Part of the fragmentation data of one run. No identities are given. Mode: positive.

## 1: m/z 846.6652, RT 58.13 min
183.990,23
552.379,1
660.935,2
661.762,17
663.691,4
705.737,21
787.024,10
787.679,54
788.692,100
828.675,2

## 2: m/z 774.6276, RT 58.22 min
120.966,4
125.000,2
145.998,2
164.009,11
184.073,100
185.077,18
186.078,6
307.300,3
414.275,1
463.223,5
611.541,3
633.522,13
651.533,1
731.500,30

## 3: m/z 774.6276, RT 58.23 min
184.001,44
184.985,8
186.010,2
414.313,8
463.286,3
481.311,4
611.707,1
633.608,18
651.599,7
731.561,100
732.362,1

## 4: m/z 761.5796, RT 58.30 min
125.000,3
184.073,100
185.077,5
294.316,38
295.319,11
320.331,3
761.570,1

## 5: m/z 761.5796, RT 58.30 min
183.973,100
184.967,10
294.275,41
295.259,11
296.264,4
297.347,1
320.305,4
321.258,1
448.303,2
496.425,1
636.600,1
637.656,1

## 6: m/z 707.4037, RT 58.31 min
183.986,8
184.990,1
237.228,2
251.264,1
263.284,1
322.011,37
333.342,29
351.329,100
371.118,3
564.631,1
565.636,1
566.604,3
587.640,2
609.591,4
688.887,3
690.306,43

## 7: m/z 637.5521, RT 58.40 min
135.034,1
143.020,2
149.098,2
155.070,1
159.050,1
161.112,1
171.143,2
173.107,2
183.040,2
185.120,2
187.101,1
197.142,2
199.044,2
211.142,2
213.091,2
227.121,2
233.240,2
247.161,1
289.273,4
293.335,2
295.326,1
305.304,7
307.299,100
309.310,3
311.235,5
313.287,2
331.352,1
333.393,2
423.510,1
449.382,2
545.554,1
563.636,4
579.671,1
581.406,2
601.598,2
619.640,26

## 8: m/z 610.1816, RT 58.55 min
147.066,5
149.045,18
167.056,2
221.085,38
222.086,4
225.044,3
239.096,11
240.096,1
267.000,13
268.000,2
268.979,1
281.052,23
282.053,4
285.011,25
286.011,4
299.063,15
300.063,2
326.967,3
339.040,1
341.019,1
344.978,4
355.071,100
356.071,22
357.068,2
400.986,16
401.987,4
415.038,11
416.039,3
418.996,5
419.997,1
489.058,2

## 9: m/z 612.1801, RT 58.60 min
147.066,6
149.045,20
150.044,3
151.042,4
167.056,3
221.085,38
222.085,11
223.081,13
225.044,2
239.095,11
241.092,4
266.999,12
268.000,5
268.996,8
281.051,20
282.052,9
283.048,12
285.010,20
286.010,9
287.007,15
299.061,12
300.062,6
301.060,9
344.978,3
346.975,3
355.070,69
356.071,47
357.068,100
400.985,5
401.986,5
402.983,17
415.037,5
416.038,4
417.035,13
420.993,5
491.056,4

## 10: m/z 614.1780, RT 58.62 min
147.066,9
149.045,32
150.044,8
151.042,14
221.085,35
222.085,18
223.081,39
224.082,7
239.096,11
241.092,12
266.999,10
267.999,9
268.996,21
281.051,13
282.052,11
283.048,30
284.048,8
285.010,20
285.046,7
286.010,17
287.007,38
288.007,10
289.004,8
299.061,10
300.063,9
301.060,21
302.061,7
355.070,23
356.071,34
357.068,100
358.068,57
359.066,61
402.982,19
403.983,15
404.980,21
419.032,8

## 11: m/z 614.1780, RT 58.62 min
221.042,4
222.129,2
223.056,4
269.176,6
270.156,2
271.153,1
281.071,2
282.042,2
283.005,6
284.020,3
285.034,2
287.161,2
299.089,1
301.013,2
355.084,22
356.119,33
357.099,100
358.077,55
359.056,64
372.160,1
373.115,5
374.174,3
375.173,3
419.146,2
493.194,1
580.219,2
581.186,9
595.563,2
596.348,2
597.263,4

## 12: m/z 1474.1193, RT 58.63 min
337.285,4
339.394,4
365.285,2
390.333,3
392.443,12
460.372,1
466.438,1
587.583,6
605.697,100
728.722,41
745.830,5
746.646,52
964.115,2
969.193,7
995.049,1
995.862,1
996.936,10
1415.050,2

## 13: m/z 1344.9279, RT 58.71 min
606.206,18
608.606,13
664.572,53
665.630,8
735.773,3
1325.455,30
1326.452,31
1327.691,100

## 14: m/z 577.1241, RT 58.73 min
147.066,20
149.045,58
157.961,7
178.916,5
205.229,6
221.085,100
239.095,26
267.002,9
281.051,50
285.010,21
299.063,37
326.965,13
327.062,7
327.862,7
344.979,12
355.070,58
383.124,8
398.214,7
400.985,49
415.037,19
418.997,16
537.094,7
541.249,7
574.009,6

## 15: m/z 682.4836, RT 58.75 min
147.022,3
152.040,4
159.046,3
244.198,4
247.081,9
249.178,4
266.277,9
269.252,8
283.333,21
297.313,40
336.388,3
358.287,4
368.351,3
376.271,6
386.366,3
388.369,5
398.316,10
412.359,3
440.701,5
465.714,4
486.517,3
512.516,3
518.549,7
535.623,4
536.791,3
541.600,5
562.662,6
565.699,4
590.607,7
645.713,6
646.648,3
648.571,3
663.686,5
664.736,46
665.551,100
666.202,5

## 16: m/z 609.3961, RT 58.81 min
131.998,1
149.045,7
165.154,1
221.085,22
239.095,7
267.000,3
281.052,14
285.010,8
299.062,8
314.685,2
327.058,2
344.976,3
355.070,100
371.100,2
400.985,9
415.037,11
418.992,3
440.205,8
441.211,8
489.056,5
495.255,6
496.270,48
497.272,95
552.335,15
553.335,68
602.894,1
609.401,9

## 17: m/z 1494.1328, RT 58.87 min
550.201,2
605.588,62
606.594,100
607.614,52
722.636,1
734.624,2
745.554,2
746.614,42
747.724,51
748.659,32
788.738,2
843.010,2
876.416,1
983.830,2
1347.974,2
1349.073,2
1353.234,2

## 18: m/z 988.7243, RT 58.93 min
258.183,4
352.378,5
378.318,6
444.378,5
504.451,6
528.517,5
554.723,4
628.754,3
642.873,6
646.723,33
657.664,5
663.472,14
689.973,5
706.795,9
746.631,8
784.656,5
788.060,4
802.796,4
808.833,17
825.745,4
826.722,6
827.931,4
841.477,5
843.047,4
865.832,7
888.198,4
896.442,8
911.557,4
928.573,6
942.828,8
946.555,6
953.579,5
967.668,5
970.113,10
970.779,100
971.706,8

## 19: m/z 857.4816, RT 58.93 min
116.968,38
134.979,1
184.073,12
195.036,100

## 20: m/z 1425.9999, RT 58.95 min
465.114,33
469.498,36
583.639,26
586.757,35
679.863,25
689.099,41
704.383,43
706.959,8
748.800,20
749.911,44
752.647,27
762.445,88
763.759,30
777.769,38
778.811,24
782.904,12
795.956,44
803.043,69
811.978,35
814.926,62
818.658,21
837.696,48
914.026,34
996.683,34
1077.993,15
1222.309,64
1243.109,49
1307.209,63
1366.027,37
1391.072,50
1407.542,34
1409.132,100

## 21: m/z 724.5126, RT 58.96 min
163.916,3
184.088,1
185.066,1
266.214,3
292.319,2
361.261,15
364.250,50
386.241,9
441.325,2
459.289,2
561.545,3
577.600,14
578.605,8
583.675,4
599.586,19
600.608,26
601.699,3
626.606,1
663.499,3
664.621,2
665.590,3
667.438,1
681.509,100
682.407,1
705.901,2
706.593,11
707.522,2
709.375,2

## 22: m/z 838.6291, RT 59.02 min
183.996,100
184.861,1
208.001,1
468.681,1
526.390,2
552.551,2
631.751,2
632.780,1
653.618,63
654.679,20
655.663,16
658.769,9
676.760,4
697.739,1
715.733,1
727.490,1
728.557,1
740.770,1
751.649,2
777.671,9
778.656,97
779.636,86
780.621,1
791.707,1
795.603,4
820.838,1

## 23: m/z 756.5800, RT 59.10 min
95.085,4
109.101,3
110.105,2
120.966,6
146.891,2
146.982,52
164.008,17
184.073,57
294.317,3
295.320,5
361.866,2
363.290,52
364.293,100
365.295,61
365.993,2
366.307,3
391.315,3
392.292,9
392.322,7
393.295,19
394.298,8
398.421,2
551.481,12
551.553,22
573.478,28
573.550,3
593.551,12
613.268,2
615.515,7
615.591,5
653.490,2
697.517,89
713.508,7
738.564,4

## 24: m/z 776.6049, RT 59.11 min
120.966,6
125.000,1
145.998,2
164.008,18
184.073,100
185.077,3
186.077,1
307.300,4
385.273,9
392.292,2
414.275,3
445.268,1
465.237,5
483.249,1
577.518,1
613.555,6
635.536,11
653.546,2
733.514,38

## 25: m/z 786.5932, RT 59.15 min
183.994,100
184.977,2
522.370,1
602.567,2
631.703,3
643.607,2
644.682,8
645.637,20
661.728,2
662.632,1
725.539,2
726.566,17
727.556,6
768.705,2

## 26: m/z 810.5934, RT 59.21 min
184.038,3
605.704,2
627.699,22
655.715,1
669.763,2
751.060,11
751.661,100
752.349,3

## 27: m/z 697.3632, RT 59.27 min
165.086,1
209.233,2
223.273,1
249.270,1
305.310,20
322.225,2
323.321,100
326.336,1
340.004,32
678.028,2
678.760,1
679.832,14
680.486,39

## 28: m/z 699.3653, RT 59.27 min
137.087,1
153.183,1
181.207,2
195.196,1
209.242,2
221.122,1
223.266,2
280.336,9
294.327,5
305.362,22
323.357,100
324.380,56
340.075,27
341.047,14
342.063,30
523.560,1
565.772,1
593.714,4
657.864,1
679.980,6
681.335,23
682.385,89

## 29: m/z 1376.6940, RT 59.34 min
370.120,25
384.293,11
406.085,12
550.560,32
762.725,33
766.862,14
810.669,35
812.045,50
816.170,65
838.685,58
843.561,44
849.706,100
850.895,79
896.819,54
985.880,36
1012.982,9
1035.926,24
1038.382,33
1218.299,32
1261.055,32
1265.264,49
1279.071,23
1318.240,72
1333.574,49
1358.337,33
1359.236,34

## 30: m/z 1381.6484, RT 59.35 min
444.501,5
533.606,4
559.448,7
583.682,7
594.867,3
628.363,5
695.874,3
699.599,7
723.750,6
742.318,6
773.465,8
788.802,14
789.468,3
797.683,14
798.852,7
800.926,14
802.759,14
813.443,10
814.687,100
815.794,26
816.943,5
843.709,3
849.607,8
921.157,13
948.958,8
1014.999,3
1015.990,22
1016.867,15
1039.165,6
1178.012,6
1178.928,19
1184.932,15
1198.945,6
1254.419,8
1337.600,6
1346.434,7

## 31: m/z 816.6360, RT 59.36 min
184.018,100
185.031,27
186.033,9
369.208,3
505.328,1
631.847,1
633.679,1
693.587,5
757.669,12
773.627,6
798.938,2

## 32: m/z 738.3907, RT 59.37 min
163.922,3
184.146,1
266.261,4
267.333,3
294.296,22
295.311,23
296.318,3
361.394,4
378.293,15
386.398,1
400.289,7
414.279,2
441.311,2
449.457,1
459.265,2
575.625,3
597.603,7
613.677,4
614.750,3
615.601,3
640.628,3
663.494,4
679.657,5
694.916,3
695.618,100
720.013,1
720.766,5

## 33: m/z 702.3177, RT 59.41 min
95.084,4
135.118,3
184.069,2
208.166,2
249.738,1
266.285,5
266.768,2
284.845,1
311.257,3
313.272,2
339.290,100
351.105,2
364.260,13
367.360,3
445.161,2
479.733,1
528.868,2
532.674,2
600.047,2
697.120,2
702.322,49

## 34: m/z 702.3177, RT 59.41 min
325.386,2
339.319,32
364.313,100
390.336,6
392.393,4
641.828,1
683.932,1
684.727,14
685.568,1

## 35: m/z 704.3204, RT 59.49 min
184.111,100
185.084,8
313.380,5
340.402,13
341.395,11
364.321,42
365.294,52
366.370,23
378.443,12
390.439,3
391.411,4
392.403,17
393.404,2
438.415,2
468.744,9
493.424,2
504.426,2
558.809,2
563.603,59
564.329,2
577.796,2
605.678,5
606.721,3
625.444,1
626.634,1
627.685,1
643.815,2
644.672,3
646.495,1
660.305,2
661.824,2
668.255,3
669.695,3
685.828,17
686.753,34
687.818,5

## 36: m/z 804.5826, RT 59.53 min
184.010,100
184.964,10
186.026,1
294.288,1
359.276,4
386.206,1
387.318,7
392.318,16
413.344,8
418.353,29
444.359,2
446.409,28
482.048,1
605.623,39
619.664,4
662.749,3
663.684,4
679.653,2
680.673,4
745.589,3
759.636,1
760.627,25
761.613,9
785.785,12
786.722,18

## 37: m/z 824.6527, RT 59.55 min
183.996,60
185.004,5
186.064,1
625.740,1
639.621,2
641.612,11
681.659,7
682.826,15
683.681,100
764.680,4
765.619,52
766.587,1
824.662,13

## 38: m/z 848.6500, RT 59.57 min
184.002,73
221.954,3
627.682,1
649.689,4
661.759,2
662.725,4
663.753,17
665.669,3
707.705,100
747.619,18
750.790,1
766.726,2
787.713,1
788.678,12
789.660,21
790.674,2
805.719,1
830.822,2

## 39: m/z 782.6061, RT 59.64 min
95.086,3
107.086,1
109.101,2
120.966,2
121.101,2
146.982,85
164.009,5
184.074,100
185.077,3
363.290,2
364.288,5
365.268,5
366.269,3
389.306,2
390.310,4
391.318,8
392.325,12
393.328,9
417.337,14
418.341,29
419.344,23
441.240,1
467.254,3
577.499,17
577.573,21
578.502,4
578.576,5
599.497,61
599.580,5
600.500,13
619.567,2
627.535,2
641.586,5
723.531,89
724.538,22
739.526,2

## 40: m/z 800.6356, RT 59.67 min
184.035,100
184.994,15
186.007,2
414.367,1
511.581,1
616.648,1
658.735,3
659.666,6
677.679,2
740.645,6
741.638,2
756.652,1
757.649,21
781.772,2
782.801,1

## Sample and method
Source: Homo sapiens
MS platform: LTQ Orbitrap Velos
Preparation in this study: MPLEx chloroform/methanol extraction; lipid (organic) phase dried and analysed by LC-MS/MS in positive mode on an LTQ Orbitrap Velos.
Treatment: MERS-CoV delta16 mutant infection
Material: Calu-3 2B4 cells
Method: lipidomics, positive mode
Time: 0 hours
Study: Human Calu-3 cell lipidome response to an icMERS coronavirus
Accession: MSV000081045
